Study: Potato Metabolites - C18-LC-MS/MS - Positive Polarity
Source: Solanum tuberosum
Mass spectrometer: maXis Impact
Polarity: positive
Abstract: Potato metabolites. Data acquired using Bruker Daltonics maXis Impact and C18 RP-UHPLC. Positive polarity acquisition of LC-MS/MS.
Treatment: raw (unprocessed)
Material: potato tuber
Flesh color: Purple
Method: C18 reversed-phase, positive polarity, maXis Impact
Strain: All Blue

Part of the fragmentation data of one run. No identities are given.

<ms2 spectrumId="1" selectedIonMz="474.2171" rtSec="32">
<moz>302.1124 284.1008 282.0667 266.0864 258.1230 240.1064 238.0011 212.1088 210.1024 202.0576 196.0553 190.0850 184.0553 172.0885 133.1032 132.1016 130.0870 115.0738 111.0422 86.0970 85.0280 52.9131</moz>
<abundance>5.5 3.6 7.7 4.5 4.5 11.0 4.1 4.9 3.7 3.7 4.1 3.9 4.3 3.6 6.3 100.0 3.9 4.1 4.0 25.2 4.9 3.7</abundance>
</ms2>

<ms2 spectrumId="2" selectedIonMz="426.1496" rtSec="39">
<moz>183.0846 182.0811 166.0578 165.0544 148.0473 147.0431 137.0779 136.0755 124.0467 123.0437 119.0490 113.0336 91.0540</moz>
<abundance>9.1 94.6 9.2 87.4 2.5 18.5 9.5 100.0 2.2 27.8 15.6 2.6 2.4</abundance>
</ms2>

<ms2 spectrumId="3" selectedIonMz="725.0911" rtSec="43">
<moz>626.5221 624.0469 623.0312 622.0272 621.5848 540.0004 477.9961 434.0949 408.0589 364.0595 312.1031 298.0183 231.0504 152.0553 108.0847 105.0746 105.0571 104.0712 103.0916 88.0446 87.0465 86.0627</moz>
<abundance>2.9 4.0 20.4 100.0 3.1 6.8 4.8 2.8 3.1 4.5 2.9 3.5 3.6 17.9 4.0 5.9 4.2 59.4 3.7 3.8 8.6 9.1</abundance>
</ms2>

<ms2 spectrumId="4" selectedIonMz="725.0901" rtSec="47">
<moz>651.1019 623.0329 622.0274 617.3490 589.0421 576.4714 558.0199 550.1218 540.0071 484.1230 456.0210 355.0813 204.9963 174.9691 163.0444 130.0870 106.0643 105.0870 105.0725 104.0708 87.0447 86.0589</moz>
<abundance>4.9 13.2 100.0 2.3 3.4 2.3 3.0 2.9 4.8 3.3 3.6 3.1 2.3 2.4 2.6 3.3 2.6 4.6 6.3 43.8 3.4 8.1</abundance>
</ms2>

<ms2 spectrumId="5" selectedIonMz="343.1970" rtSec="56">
<moz>251.0650 246.1417 231.0430 211.1486 184.1507 183.1475 166.0872 156.0662 154.0455 153.0384 152.0858 152.0563 150.0574 139.0428 135.0301 133.0621 131.9966 127.0506 110.0353 98.9873 86.0993 86.0043</moz>
<abundance>3.6 3.4 4.4 5.6 3.7 29.8 3.3 3.8 3.3 11.3 4.3 100.0 3.2 3.5 22.2 7.4 4.2 3.4 8.2 3.4 7.8 3.6</abundance>
</ms2>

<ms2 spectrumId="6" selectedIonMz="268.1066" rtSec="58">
<moz>137.0639 136.0636 119.0353</moz>
<abundance>12.8 100.0 10.9</abundance>
</ms2>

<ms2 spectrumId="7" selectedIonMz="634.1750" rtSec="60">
<moz>634.1788 473.1247 472.1231 443.1141 442.1125 424.0964 423.0950 410.1158 395.0764 359.1579 317.0673 316.0787 315.0752 302.0987 298.0630 284.0855 275.0793 272.0870 268.0998 227.1034 199.1082 136.0594</moz>
<abundance>18.2 29.7 100.0 11.0 26.9 14.9 15.7 17.9 13.5 31.2 11.0 28.9 31.1 13.5 12.0 14.6 13.5 11.5 15.2 16.5 10.7 17.7</abundance>
</ms2>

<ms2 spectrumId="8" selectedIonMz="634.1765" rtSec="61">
<moz>634.1795 472.1216 442.1173 437.0880 428.1339 424.1015 423.0966 411.0718 370.0587 353.0617 346.0941 329.0628 317.0675 316.0785 309.0576 284.0907 284.0536 276.0762 260.0570 237.9827 139.0420 138.0614</moz>
<abundance>36.4 100.0 15.9 15.2 17.1 18.5 21.9 14.5 18.8 14.5 15.9 14.3 15.4 29.4 15.0 24.0 16.6 14.3 15.0 15.4 15.0 14.5</abundance>
</ms2>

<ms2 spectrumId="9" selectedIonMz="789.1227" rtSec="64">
<moz>624.0371 623.0308 622.0278 540.0071 168.1010 152.0775 151.0751</moz>
<abundance>2.6 16.7 100.0 3.8 18.2 10.0 75.3</abundance>
</ms2>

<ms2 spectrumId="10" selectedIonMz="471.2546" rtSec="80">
<moz>343.1991 261.1197 245.0966 244.0929 228.0607 227.1012 227.0670 226.0821 216.1006 211.1436 210.0352 202.0840 199.0758 185.0523 183.1489 183.1169 147.0783 136.0603 130.1074 130.0488 110.0387 86.0988</moz>
<abundance>13.2 47.2 14.3 45.7 16.0 17.2 31.4 33.8 13.4 46.8 17.2 21.8 13.1 21.6 100.0 19.2 26.7 21.8 14.2 26.9 18.9 12.5</abundance>
</ms2>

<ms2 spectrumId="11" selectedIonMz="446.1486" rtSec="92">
<moz>283.0889 266.0625 258.1783 220.0582 216.9898 216.0126 184.1120 162.0556 153.8276 153.0477 152.8354 152.0565 152.0155 140.9736 135.0256 134.9739 127.0390 119.0340 116.0635 110.0363 108.0476 102.0606</moz>
<abundance>10.6 8.8 7.9 11.8 6.6 7.2 6.2 7.9 6.4 10.6 6.2 100.0 12.3 8.9 6.9 12.1 15.3 8.6 6.9 10.9 13.3 13.6</abundance>
</ms2>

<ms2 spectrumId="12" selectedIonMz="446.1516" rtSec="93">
<moz>315.8344 297.0102 283.0856 277.0276 266.1915 256.9848 239.0299 238.1546 209.0933 195.0841 160.9968 158.0860 157.0590 153.0579 152.0562 147.0435 139.0631 135.0245 134.0469 130.0484 110.0387 95.0658</moz>
<abundance>11.3 8.5 12.0 7.2 10.1 8.2 8.5 9.1 8.9 7.6 7.2 8.0 8.0 7.4 100.0 8.2 8.3 8.0 9.5 8.9 9.3 15.5</abundance>
</ms2>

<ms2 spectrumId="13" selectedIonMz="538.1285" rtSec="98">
<moz>538.1271 520.1245 409.0736 372.0711 334.0507 308.0911 308.0530 307.0539 306.0570 290.0353 289.0299 263.0172 261.0453 235.0218 233.0587 231.0420 226.0895 199.0650 153.0678 142.0331 130.0515 84.0454</moz>
<abundance>13.4 13.6 13.6 16.0 30.2 21.8 15.3 18.7 100.0 14.8 18.9 18.9 20.8 15.8 12.9 41.9 14.6 25.8 19.6 18.4 14.6 17.0</abundance>
</ms2>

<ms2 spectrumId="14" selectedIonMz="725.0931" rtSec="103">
<moz>624.0226 623.0219 622.2097 622.0291 556.9655 540.0074 525.1718 506.9917 487.8003 481.0216 415.9733 334.0435 283.1367 271.9609 201.0385 175.0216 130.0461 107.0803 106.0725 104.0704 88.0515 86.0626</moz>
<abundance>12.7 19.5 7.6 100.0 14.6 11.7 7.9 7.4 7.6 8.7 7.6 7.4 8.5 7.8 7.6 10.8 7.4 9.3 9.6 61.6 14.7 12.3</abundance>
</ms2>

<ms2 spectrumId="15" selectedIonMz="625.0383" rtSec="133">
<moz>623.0304 622.0281 559.0236 558.0175 541.0077 540.0045 477.9880 475.9932 457.9820 455.9861 415.9725 413.9765 393.9710 331.9530</moz>
<abundance>39.5 100.0 2.1 4.8 4.6 17.8 6.8 5.5 2.1 3.9 3.2 3.6 7.4 3.5</abundance>
</ms2>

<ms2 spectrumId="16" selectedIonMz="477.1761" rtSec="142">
<moz>477.1755 412.1779 317.1043 311.9835 294.0865 276.0734 276.0286 260.0672 259.0779 258.0705 241.0349 240.0697 238.1082 236.0809 218.0683 200.0578 196.0598 166.0818 162.0047 136.9281 128.0032 101.0625</moz>
<abundance>30.8 12.9 14.1 11.3 15.0 100.0 10.6 12.2 30.1 83.5 13.1 12.7 12.7 22.8 24.2 12.9 10.3 11.5 11.5 13.1 15.7 17.8</abundance>
</ms2>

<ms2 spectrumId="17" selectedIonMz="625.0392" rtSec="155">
<moz>623.0314 622.0280 558.0142 541.0074 540.0059 477.9854 475.9936 455.9868 415.9711 413.9751 393.9699 331.9537 289.9433</moz>
<abundance>40.2 100.0 6.8 4.1 16.3 8.0 4.5 3.6 2.5 2.8 4.9 3.3 2.1</abundance>
</ms2>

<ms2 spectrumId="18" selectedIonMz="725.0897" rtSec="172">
<moz>623.0293 622.0311 600.9587 597.8433 537.9113 512.8919 461.9956 456.3290 455.9341 418.4876 388.1727 335.9981 323.0340 316.0746 270.0070 254.0638 249.1093 163.0316 106.0768 104.0709 87.0457 86.0671</moz>
<abundance>26.1 100.0 9.7 9.5 9.3 11.1 8.8 12.5 13.4 15.1 10.0 11.8 9.0 11.6 12.3 9.3 8.1 10.9 10.7 19.9 11.6 9.7</abundance>
</ms2>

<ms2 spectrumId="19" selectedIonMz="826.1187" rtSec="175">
<moz>624.0323 623.0305 622.0282 540.0057 206.1005 205.0964 189.0733 188.0705</moz>
<abundance>2.9 13.9 100.0 2.2 3.2 17.1 4.1 39.2</abundance>
</ms2>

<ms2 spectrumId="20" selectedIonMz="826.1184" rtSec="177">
<moz>624.0312 623.0316 622.0289 205.0970 189.0726 188.0703 146.0589</moz>
<abundance>2.6 12.7 100.0 16.7 4.4 41.1 3.3</abundance>
</ms2>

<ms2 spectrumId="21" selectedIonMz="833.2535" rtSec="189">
<moz>754.0668 649.1440 636.0444 624.0390 613.4968 528.1016 500.2143 496.9466 405.0003 333.0742 207.1039 206.0934 205.0973 201.2473 190.0679 189.0731 188.0703 163.0569 159.0926 146.0598 145.0504 119.0644</moz>
<abundance>7.2 8.1 9.3 7.5 7.2 9.1 7.7 10.2 9.7 7.3 7.0 17.2 100.0 7.0 9.5 21.1 92.8 9.3 17.5 19.3 7.5 8.9</abundance>
</ms2>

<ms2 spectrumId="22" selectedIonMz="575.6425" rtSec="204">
<moz>538.1345 415.0804 349.0595 320.0768 308.0891 306.0547 243.0427 237.0157 235.0207 232.0486 231.0401 211.0160 199.0687 185.0396 181.0631 179.0467 178.0384 177.0329 162.0225 155.0830 136.0619 130.0501</moz>
<abundance>40.4 18.2 25.3 20.3 27.0 18.0 24.8 23.6 44.7 51.8 100.0 23.2 19.4 19.4 19.2 17.5 18.0 45.4 23.6 24.8 46.8 54.4</abundance>
</ms2>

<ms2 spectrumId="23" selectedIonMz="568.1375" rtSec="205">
<moz>515.9223 475.0963 421.0872 346.0606 306.0800 245.0583 244.0434 243.0398 235.0213 231.0420 185.0475 177.0325 175.1269 170.0297 142.0320 140.0206 136.0378 131.0413 130.0491 127.0446 112.0165 85.0423</moz>
<abundance>14.7 17.5 22.5 20.0 25.3 36.0 20.6 52.2 27.4 100.0 18.3 97.5 14.7 26.7 20.6 19.4 37.5 22.5 25.3 19.6 13.3 14.9</abundance>
</ms2>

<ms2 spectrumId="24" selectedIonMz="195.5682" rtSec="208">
<moz>183.0677 182.0594 180.0815 170.0601 168.0804 161.0691 155.0719 154.0660 153.0725 152.0601 134.0593 128.0596 127.0616 122.0578 120.0442 114.0549 113.0541 106.0473 104.0472 100.0458 98.0503 92.0521</moz>
<abundance>34.0 14.0 14.9 12.7 26.2 12.7 25.9 23.8 19.6 15.2 18.9 16.2 26.0 25.7 13.3 14.0 100.0 32.3 13.3 12.3 13.9 12.8</abundance>
</ms2>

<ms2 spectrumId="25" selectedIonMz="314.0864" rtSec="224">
<moz>312.1887 235.9472 192.9957 177.0318 153.0536 152.0559 151.9566 146.0301 137.0639 136.0617 136.0275 135.0686 135.0299 134.0399 130.0507 120.0816 119.0372 117.0659 109.0489 105.0388 97.0284 94.0391</moz>
<abundance>3.2 2.7 2.8 3.5 4.1 100.0 3.5 3.8 3.6 66.7 4.6 3.0 37.0 3.5 2.7 6.8 7.9 3.4 4.6 3.8 5.7 3.0</abundance>
</ms2>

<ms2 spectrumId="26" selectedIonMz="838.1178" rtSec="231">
<moz>624.0335 623.0302 622.0280 218.1003 217.0968 145.0823 144.0802</moz>
<abundance>2.5 15.2 100.0 5.0 37.7 2.6 21.6</abundance>
</ms2>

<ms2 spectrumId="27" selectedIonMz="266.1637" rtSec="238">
<moz>223.1157 222.1126 165.0549 137.0594 129.1382 124.0473 123.0450 112.1124 105.0339 84.0812</moz>
<abundance>5.2 38.8 11.5 4.6 4.4 8.3 100.0 19.7 2.6 3.1</abundance>
</ms2>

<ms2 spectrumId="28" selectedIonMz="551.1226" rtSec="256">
<moz>430.0607 429.0652 411.0602 405.0671 393.0497 387.0682 273.0247 240.1312 237.0314 237.0043 231.0092 229.1139 213.0056 208.0650 197.1326 165.0401 164.0424 163.0396 146.0251 145.0269 135.0444 110.0699</moz>
<abundance>8.6 27.5 24.6 8.3 18.2 10.7 7.7 8.7 11.0 15.8 10.4 16.0 9.9 8.0 8.5 9.8 14.9 100.0 8.6 22.8 16.6 10.1</abundance>
</ms2>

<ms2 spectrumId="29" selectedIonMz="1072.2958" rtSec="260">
<moz>460.1340 459.1272 420.0942 414.1191 335.0768 329.0869 318.0694 317.0633 295.0775 294.1024 293.1016 284.0776 275.0912 258.0426 232.0628 213.0902 185.0452 169.0483 168.0369 167.0340 147.0436 111.0446</moz>
<abundance>8.3 23.5 10.9 8.9 19.3 14.6 5.7 16.3 5.3 10.4 55.5 5.6 8.4 23.1 5.3 6.3 5.6 9.5 8.5 100.0 65.8 6.7</abundance>
</ms2>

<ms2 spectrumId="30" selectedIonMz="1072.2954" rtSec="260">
<moz>892.2308 460.1301 459.1276 414.1191 396.1083 336.0746 335.0734 318.0653 317.0656 297.1028 295.0756 294.1038 293.1016 284.0810 275.0931 258.0416 232.0622 209.0431 169.0470 168.0432 167.0336 147.0433</moz>
<abundance>14.9 9.9 22.6 14.0 8.6 15.4 34.5 8.8 26.8 8.5 10.7 24.6 69.5 8.9 9.3 25.7 14.6 14.9 9.0 10.4 89.8 100.0</abundance>
</ms2>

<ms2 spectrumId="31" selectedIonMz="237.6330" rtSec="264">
<moz>222.1135 197.9243 188.0312 185.0197 172.9054 165.0541 162.1366 161.0246 153.0247 151.0805 148.9908 145.0251 139.0233 137.0612 135.0440 124.0472 123.0427 115.9628 114.0926 105.0359 95.0425 84.0773</moz>
<abundance>20.3 6.5 9.9 6.6 6.3 8.9 7.7 9.2 7.3 10.1 6.8 7.5 7.0 6.3 9.5 10.4 100.0 6.3 9.7 11.6 8.3 6.8</abundance>
</ms2>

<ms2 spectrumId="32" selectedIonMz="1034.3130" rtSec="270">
<moz>1019.3008 1018.2944 1017.2823 857.2557 856.2344 855.2326 725.1900 693.1794 578.1923 565.1393 564.1416 563.1368 403.0912 402.0906 401.0856 400.1372 383.0783 317.0645 294.1081 293.1012 147.0430 97.0280</moz>
<abundance>5.5 13.8 20.8 4.7 11.0 21.9 8.6 4.3 3.2 5.8 10.9 35.0 3.8 19.3 100.0 4.9 3.2 3.4 2.8 14.2 11.6 2.6</abundance>
</ms2>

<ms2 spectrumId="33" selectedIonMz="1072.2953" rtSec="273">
<moz>460.1299 459.1286 420.0939 335.0755 329.0862 317.0634 294.1044 293.1008 277.0686 275.0880 258.0424 231.1016 214.0515 213.0900 209.0463 169.0491 168.0376 167.0342 151.0385 148.0483 147.0439 111.0438</moz>
<abundance>9.3 34.4 11.1 23.2 8.5 8.1 12.5 78.4 8.5 13.5 18.6 5.8 5.9 7.8 13.1 10.7 9.2 100.0 6.2 10.1 71.9 9.5</abundance>
</ms2>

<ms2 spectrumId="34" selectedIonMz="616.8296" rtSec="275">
<moz>615.3167 614.3125 543.2819 486.2074 415.2000 408.1960 407.1891 302.0948 292.1384 244.1289 226.1180 213.1591 198.1291 185.1645 182.0869 157.0678 147.0445 136.0748 129.1006 129.0709 119.0465 85.0904</moz>
<abundance>29.7 50.2 45.0 30.9 26.0 29.4 37.2 31.6 29.4 33.1 100.0 43.1 30.1 42.7 32.0 29.4 73.6 43.1 36.4 25.3 27.5 30.1</abundance>
</ms2>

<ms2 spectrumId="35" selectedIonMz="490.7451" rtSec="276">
<moz>409.0788 391.0633 349.0622 294.1042 293.1015 257.0844 245.0331 231.0965 222.1115 213.0899 203.0207 195.0814 187.0761 173.0564 169.0491 165.0532 148.0457 147.0438 119.0472 111.0430 107.0478 83.0483</moz>
<abundance>5.1 2.4 4.7 5.0 31.2 2.9 3.1 3.6 3.4 4.8 2.3 2.3 3.1 3.2 4.2 3.6 15.9 100.0 4.3 4.3 3.7 3.1</abundance>
</ms2>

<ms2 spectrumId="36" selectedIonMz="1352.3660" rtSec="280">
<moz>935.2803 934.2702 933.2648 773.2230 772.2135 771.2123 641.1672 591.1185 480.1193 479.1143 429.0851 400.1205 319.0681 318.0686 317.0650 308.0924 293.1058 209.0762 179.0484 177.0505 173.0545 147.0417</moz>
<abundance>16.2 49.5 81.8 10.9 19.8 32.9 14.0 6.5 9.6 49.5 9.2 7.4 8.4 24.7 100.0 8.5 6.2 5.9 9.0 6.3 6.4 5.7</abundance>
</ms2>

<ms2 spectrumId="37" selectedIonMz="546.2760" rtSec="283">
<moz>329.0652 318.0713 317.0649 302.1498 302.0758 302.0383 293.1066 248.0373 229.1213 201.0856 183.0737 162.0253 159.1241 147.0845 147.0451 141.0620 120.0762 116.0485 114.1011 111.0464 107.0475 99.0242</moz>
<abundance>9.3 32.8 100.0 9.8 16.0 11.6 9.9 8.0 12.4 12.6 10.9 8.1 9.8 7.9 26.3 8.4 9.5 9.1 8.3 8.3 10.3 9.0</abundance>
</ms2>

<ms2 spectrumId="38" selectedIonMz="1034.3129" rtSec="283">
<moz>1034.3032 1019.2868 1018.2924 1017.2888 856.2419 855.2285 725.1812 693.1744 564.1487 563.1395 511.1318 403.0892 402.0880 401.0858 383.0732 317.0652 303.0495 294.1039 293.1014 213.0896 148.0461 147.0435</moz>
<abundance>4.8 4.9 12.7 27.0 13.4 20.4 4.8 6.5 10.9 31.5 5.8 5.5 24.4 100.0 7.5 11.7 12.5 9.4 27.5 8.5 7.9 33.1</abundance>
</ms2>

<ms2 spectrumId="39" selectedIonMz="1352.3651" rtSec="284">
<moz>949.2642 936.2822 935.2759 934.2676 933.2670 931.4546 773.2191 772.2162 771.4553 771.2113 501.5228 481.1229 480.1241 479.1162 323.1128 319.0753 318.0678 317.0653 308.0956 303.0490 293.0996 147.0415</moz>
<abundance>2.1 3.2 14.5 38.7 82.6 2.6 7.1 23.6 2.4 55.2 2.1 3.2 11.8 45.4 2.7 2.4 21.2 100.0 2.6 3.5 2.9 3.1</abundance>
</ms2>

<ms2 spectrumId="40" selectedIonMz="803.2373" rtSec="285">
<moz>748.2853 455.1568 331.0753 317.0663 309.0956 294.1032 293.1012 257.0794 245.1080 237.0727 213.0911 205.0491 185.0603 173.0563 169.0490 167.0332 165.0544 163.0379 148.0463 147.0436 133.0641 108.0518</moz>
<abundance>3.2 4.2 3.0 7.7 5.5 6.9 45.6 4.0 3.3 3.0 6.5 12.0 3.0 3.1 5.3 10.5 7.0 12.3 12.5 100.0 2.8 3.6</abundance>
</ms2>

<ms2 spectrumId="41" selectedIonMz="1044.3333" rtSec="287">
<moz>1044.3303 1042.3181 933.2982 772.2116 751.2366 750.2243 590.1840 588.1722 572.1697 430.1451 429.1333 428.1350 410.1266 400.1402 380.1099 317.0646 303.0545 302.1037 294.1073 293.0995 272.0900 147.0429</moz>
<abundance>24.0 25.2 13.8 10.7 22.5 23.8 21.1 11.4 10.2 9.6 36.1 100.0 22.7 16.4 13.3 31.9 12.0 12.0 16.6 51.7 20.0 42.5</abundance>
</ms2>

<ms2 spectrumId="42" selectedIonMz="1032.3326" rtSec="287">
<moz>1032.3301 872.2809 871.2866 870.2802 742.2385 740.2459 580.1921 579.1885 578.1869 496.1100 495.1098 416.1340 411.0930 333.0602 317.0634 294.1048 293.1006 275.0869 250.0389 249.0394 194.0819 147.0445</moz>
<abundance>20.5 7.6 21.3 36.7 5.5 5.8 13.1 41.2 100.0 6.0 15.5 10.5 7.5 10.2 14.6 5.4 19.8 7.2 5.2 28.2 6.5 30.3</abundance>
</ms2>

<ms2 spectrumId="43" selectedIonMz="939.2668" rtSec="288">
<moz>773.2146 757.1907 465.1074 363.0751 345.0595 322.0636 321.0578 319.0677 318.0677 317.0648 304.0579 303.0490 294.1048 293.1020 196.0331 195.0293 169.0500 153.0184 148.0487 147.0439 129.0498 127.0361</moz>
<abundance>8.1 7.6 8.5 5.3 6.7 14.3 100.0 5.7 20.8 32.0 12.5 49.0 14.9 70.0 13.2 54.2 9.9 30.1 8.6 97.6 6.7 9.5</abundance>
</ms2>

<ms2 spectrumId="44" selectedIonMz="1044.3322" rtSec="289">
<moz>1044.3271 1042.3251 882.2687 772.2198 750.2119 590.1819 573.1751 479.1197 430.1639 429.1421 428.1341 411.1134 410.1271 333.0743 317.0620 303.0504 302.1042 294.1055 293.1028 272.0872 148.0494 147.0448</moz>
<abundance>69.5 17.8 25.1 18.5 20.3 20.8 19.5 16.5 18.8 44.2 100.0 29.4 36.5 17.8 57.1 14.7 15.7 17.8 81.2 17.8 16.5 54.8</abundance>
</ms2>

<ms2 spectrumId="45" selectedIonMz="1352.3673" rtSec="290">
<moz>1352.3634 1060.2643 935.2908 934.2599 933.2590 772.2173 771.2153 642.1588 591.2017 591.1277 479.1136 430.0801 429.0781 318.0672 317.0684 309.0982 308.0895 293.0989 179.0474 160.0983 147.0443 95.0542</moz>
<abundance>30.2 18.9 17.5 27.2 48.1 21.7 22.4 16.6 17.1 29.3 44.0 21.2 18.0 30.6 100.0 32.7 83.6 49.1 41.2 16.4 32.0 17.5</abundance>
</ms2>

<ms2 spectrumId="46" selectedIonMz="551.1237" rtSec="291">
<moz>417.0369 405.0835 349.1021 323.0408 319.0685 318.0656 317.0637 303.0549 299.0441 295.0599 293.1025 277.0336 221.0077 209.1078 189.0113 175.1231 167.0408 153.0616 148.0473 147.0400 129.1057 119.0505</moz>
<abundance>11.0 14.5 9.4 9.9 10.9 36.8 100.0 14.6 11.5 13.8 10.4 11.3 10.1 10.1 10.1 10.2 12.9 11.5 12.3 23.9 15.4 9.3</abundance>
</ms2>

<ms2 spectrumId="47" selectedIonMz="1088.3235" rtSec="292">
<moz>1088.3213 909.2686 908.2587 797.2322 796.2269 635.1791 634.1757 618.1658 617.1685 616.1655 473.1264 472.1227 456.1177 455.1134 454.1125 424.1001 423.0940 317.0665 294.1047 293.1007 148.0466 147.0438</moz>
<abundance>67.1 6.2 10.8 12.3 43.4 6.4 14.6 8.1 29.7 100.0 10.3 41.0 6.5 16.7 69.9 8.0 7.3 7.3 12.6 43.5 7.3 53.6</abundance>
</ms2>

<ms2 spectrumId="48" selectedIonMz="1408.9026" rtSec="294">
<moz>936.2700 935.2699 934.2677 933.2647 773.2163 772.2142 771.2115 480.1204 479.1172 319.0693 318.0689 317.0658</moz>
<abundance>3.1 12.6 27.9 58.5 4.2 14.3 31.5 8.2 30.4 3.6 15.6 100.0</abundance>
</ms2>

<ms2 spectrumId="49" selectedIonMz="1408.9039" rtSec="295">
<moz>936.2734 935.2703 934.2681 933.2647 773.2177 772.2143 771.2116 480.1204 479.1179 319.0710 318.0691 317.0656</moz>
<abundance>2.0 9.0 28.2 56.9 4.2 13.5 34.8 7.0 30.1 3.1 16.0 100.0</abundance>
</ms2>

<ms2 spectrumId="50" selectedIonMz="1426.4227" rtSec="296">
<moz>974.2587 973.2573 965.2906 964.2772 963.2746 936.2750 935.2719 934.2662 933.2646 802.2316 801.2147 773.2180 772.2130 771.2115 481.1177 480.1228 479.1178 335.0758 319.0733 318.0679 317.0648</moz>
<abundance>4.8 10.1 2.4 2.5 6.0 2.7 11.6 35.0 59.5 2.0 3.6 3.9 15.0 31.9 3.6 7.0 25.5 5.1 2.0 16.1 100.0</abundance>
</ms2>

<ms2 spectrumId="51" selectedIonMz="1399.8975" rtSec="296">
<moz>936.2859 935.2748 934.2649 933.2634 933.1226 773.2218 772.2139 771.2143 481.1311 480.1217 479.1167 320.0321 319.0688 318.0668 317.0656 293.1046</moz>
<abundance>3.8 10.8 34.8 58.0 2.2 5.3 18.2 38.6 2.6 7.4 28.2 2.1 5.1 24.4 100.0 4.2</abundance>
</ms2>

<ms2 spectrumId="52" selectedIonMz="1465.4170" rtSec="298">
<moz>1045.3430 1044.3376 963.2953 937.2981 936.2721 935.2748 934.2690 933.2650 773.2153 772.2163 771.2114 572.1725 481.1298 480.1224 479.1177 319.0731 318.0690 317.0658 293.0951 147.0384</moz>
<abundance>2.3 4.9 2.4 2.1 2.5 10.1 29.1 55.4 3.7 16.5 33.2 3.5 2.3 9.0 32.9 5.2 17.6 100.0 2.5 2.1</abundance>
</ms2>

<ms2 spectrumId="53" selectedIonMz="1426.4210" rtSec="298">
<moz>974.2575 973.2564 964.2736 963.2782 936.2778 935.2704 934.2687 933.2631 802.2287 801.2225 773.2133 772.2158 771.2134 481.1216 480.1223 479.1172 335.0771 319.0690 318.0682 317.0650 293.1001</moz>
<abundance>4.1 8.1 7.3 10.5 5.6 10.3 27.0 56.4 3.3 4.9 4.4 14.3 26.6 3.2 8.3 34.6 6.2 3.3 20.6 100.0 4.4</abundance>
</ms2>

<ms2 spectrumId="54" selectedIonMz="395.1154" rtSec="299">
<moz>317.0580 245.0808 233.0443 231.0650 209.0447 201.1227 195.0316 194.0284 191.0307 167.0347 156.1030 150.0274 148.0489 147.0773 147.0448 139.0408 120.0788 120.0516 119.0487 111.0415 98.0315 91.0564</moz>
<abundance>14.7 9.4 14.4 6.6 26.4 24.2 14.2 7.3 9.9 100.0 10.3 14.0 13.9 9.5 83.1 20.7 11.8 7.4 26.0 7.4 7.9 8.9</abundance>
</ms2>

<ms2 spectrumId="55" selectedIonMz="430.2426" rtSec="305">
<moz>430.2395 267.1199 242.1367 217.1264 216.1226 182.0861 176.0936 161.0292 160.0685 159.0643 156.0601 147.0445 142.0948 126.0534 123.1164 115.0374 103.0957 102.0929 100.0498 99.0434 95.0880 84.0826</moz>
<abundance>7.5 2.7 3.6 10.3 100.0 2.5 2.9 2.6 2.9 39.3 3.0 2.5 2.5 2.5 16.2 15.7 2.3 8.8 2.6 3.1 2.5 3.1</abundance>
</ms2>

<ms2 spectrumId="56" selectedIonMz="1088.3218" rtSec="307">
<moz>1088.3264 926.2723 909.2607 908.2621 797.2331 796.2230 635.1711 634.1763 618.1747 617.1684 616.1638 473.1255 472.1221 455.1139 454.1129 437.0879 317.0652 294.1043 293.1023 215.1397 148.0468 147.0435</moz>
<abundance>31.3 5.5 5.7 7.5 6.7 13.1 10.2 35.9 6.3 26.0 100.0 17.6 40.0 12.6 39.7 4.7 6.4 9.7 37.7 5.8 7.9 47.7</abundance>
</ms2>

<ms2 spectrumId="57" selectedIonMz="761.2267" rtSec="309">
<moz>753.4554 623.0128 622.0273 469.1360 412.0898 411.0910 372.1692 331.0854 307.0718 300.1142 294.1098 293.1003 289.0655 249.0369 213.0921 206.0587 197.0575 175.0611 149.0490 148.0464 147.0434 85.0335</moz>
<abundance>5.0 5.1 17.2 6.4 7.7 22.6 6.4 5.4 7.7 5.4 11.2 45.8 7.2 100.0 10.1 6.2 6.6 5.2 10.5 9.6 95.8 6.2</abundance>
</ms2>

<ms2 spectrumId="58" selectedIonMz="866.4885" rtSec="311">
<moz>866.4874 864.4739 749.4055 555.2836 532.1943 437.1827 329.1809 314.1826 299.1969 296.1575 267.1448 240.1288 201.1260 197.1310 189.0877 171.1111 169.1331 163.0583 153.0616 148.0486 138.0917 110.0728</moz>
<abundance>100.0 1.5 1.3 1.3 1.3 1.4 1.3 1.5 1.3 1.5 1.6 1.9 2.2 2.2 1.5 1.8 1.7 1.3 1.3 1.2 1.4 1.5</abundance>
</ms2>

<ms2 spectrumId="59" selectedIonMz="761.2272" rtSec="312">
<moz>650.2689 623.0273 622.0322 469.1329 438.2060 411.0862 307.0800 294.1034 293.1003 289.0691 275.0953 251.0470 250.0437 249.0401 224.0776 213.0923 205.0461 189.0893 148.0520 147.0437 142.0867 111.0439</moz>
<abundance>7.2 7.2 18.1 6.0 4.9 23.0 8.4 11.1 52.6 10.2 7.2 5.0 11.0 100.0 4.9 5.6 13.1 5.7 10.2 92.4 5.2 5.6</abundance>
</ms2>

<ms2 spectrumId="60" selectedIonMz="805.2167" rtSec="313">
<moz>644.0179 318.0693 317.0673 295.1073 294.1049 293.1013 275.0902 249.0388 231.0986 231.0631 213.0901 187.0762 185.1636 185.0440 173.0553 167.0337 148.0471 147.0436 136.0769 133.0679 129.0535 111.0459</moz>
<abundance>5.0 7.1 10.2 8.3 14.8 46.0 6.0 5.1 6.0 5.1 8.6 6.0 6.6 10.8 8.9 27.1 11.9 100.0 5.3 7.1 5.3 8.0</abundance>
</ms2>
